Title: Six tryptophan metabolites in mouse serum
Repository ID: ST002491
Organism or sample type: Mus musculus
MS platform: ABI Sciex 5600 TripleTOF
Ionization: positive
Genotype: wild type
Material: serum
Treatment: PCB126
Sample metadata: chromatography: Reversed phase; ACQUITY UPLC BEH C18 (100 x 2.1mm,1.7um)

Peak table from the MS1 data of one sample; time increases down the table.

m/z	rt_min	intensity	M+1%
663.4296	19.21	7.3e2	-
583.3266	19.21	5.8e2	-
506.3373	19.21	5.2e2	-
423.2601	19.21	4.1e2	-
402.2192	19.21	3.2e2	-
673.5278	19.21	2.9e2	-
149.0231	19.21	2.1e2	-
454.3063	19.25	7.3e2	48
476.2948	19.25	4.9e2	-
621.4236	19.25	4.7e2	-
138.9734	19.25	3.9e2	-
140.9602	19.25	3.5e2	-
344.1752	19.25	2.9e2	-
105.9538	19.25	2.4e2	-
78.9988	19.25	2.0e2	-
380.2591	19.29	2.9e2	-
55.0088	19.32	2.6e2	-
716.5234	19.36	3.8e2	-
801.5596	19.36	3.2e2	-
684.4612	19.36	2.9e2	-
116.0707	19.36	2.5e2	-
257.2495	19.36	2.4e2	-
315.1424	19.36	2.2e2	-
330.1993	19.40	3.7e2	-
302.1661	19.40	3.6e2	-
313.1308	19.40	3.5e2	-
503.2843	19.40	3.0e2	-
135.9261	19.40	3.0e2	-
440.2860	19.40	2.9e2	-
606.3898	19.40	2.8e2	-
285.2800	19.40	2.8e2	-
564.3804	19.40	2.6e2	-
56.0119	19.40	2.3e2	-
258.1401	19.40	2.2e2	-
241.1419	19.40	2.1e2	-
245.1000	19.40	2.0e2	-
149.9887	19.40	1.9e2	-
195.9121	19.44	3.4e2	-
133.9270	19.48	2.1e3	-
129.9350	19.48	3.8e2	-
304.7993	19.48	3.6e2	-
465.7132	19.48	2.8e2	-
165.9837	19.48	1.8e2	-
172.9567	19.52	1.1e3	-
213.8891	19.52	1.0e3	-
284.8348	19.52	8.1e2	-
239.8899	19.52	8.0e2	-
370.8360	19.52	8.0e2	-
286.8322	19.52	5.8e2	-
348.7848	19.52	5.1e2	-
388.7298	19.52	4.5e2	-
314.8263	19.52	3.8e2	-
377.7881	19.52	3.6e2	-
463.7155	19.52	3.2e2	-
349.7881	19.52	3.2e2	-
90.9032	19.52	3.0e2	-
150.9306	19.52	2.6e2	-
254.9137	19.52	2.5e2	-
358.8124	19.56	1.1e3	-
420.7877	19.56	7.2e2	-
479.7127	19.56	5.5e2	-
212.8817	19.56	5.1e2	-
359.8172	19.56	4.7e2	-
370.7670	19.56	4.4e2	-
346.7896	19.56	4.3e2	-
274.8579	19.56	4.3e2	-
429.2470	19.56	4.1e2	-
387.8164	19.56	4.1e2	-
282.9111	19.56	4.0e2	-
329.8101	19.56	3.2e2	-
90.4895	19.60	7.3e2	-
434.7137	19.60	6.9e2	-
330.8170	19.60	5.2e2	-
356.8164	19.60	3.3e2	-
265.8605	19.60	3.2e2	-
297.8650	19.60	2.3e2	-
109.9436	19.64	1.7e3	-
77.9988	19.64	1.4e3	-
295.8544	19.64	1.1e3	-
95.9530	19.64	9.5e2	-
597.6460	19.64	8.7e2	-
104.9580	19.64	7.4e2	-
279.8576	19.64	7.3e2	-
452.7228	19.64	5.4e2	-
744.5211	19.64	4.5e2	-
426.7955	19.64	4.3e2	-
238.8323	19.64	4.1e2	-
619.3683	19.64	3.5e2	-
525.7151	19.68	9.1e2	-
301.8885	19.68	8.8e2	-
318.7927	19.68	8.7e2	-
264.8732	19.68	5.7e2	-
512.8211	19.68	4.5e2	-
521.7726	19.68	4.5e2	-
335.7944	19.68	4.0e2	-
292.8694	19.68	3.6e2	-
98.4482	19.68	3.2e2	-
79.9419	19.68	3.2e2	-
354.7691	19.68	3.2e2	-
355.7580	19.68	3.0e2	-
230.8910	19.72	7.5e2	-
598.6504	19.72	5.6e2	-
415.7581	19.72	4.5e2	-
632.6102	19.72	4.1e2	-
306.8937	19.72	3.7e2	-
423.7919	19.72	3.6e2	-
587.6180	19.76	7.4e2	-
244.8673	19.76	6.1e2	-
471.6976	19.76	4.0e2	-
516.6945	19.76	3.5e2	-
67.9968	19.76	3.1e2	-
369.7558	19.76	2.8e2	-
132.9314	19.76	2.6e2	-
70.9416	19.76	2.1e2	-
298.8227	19.80	6.5e2	-
277.8893	19.84	3.2e2	-
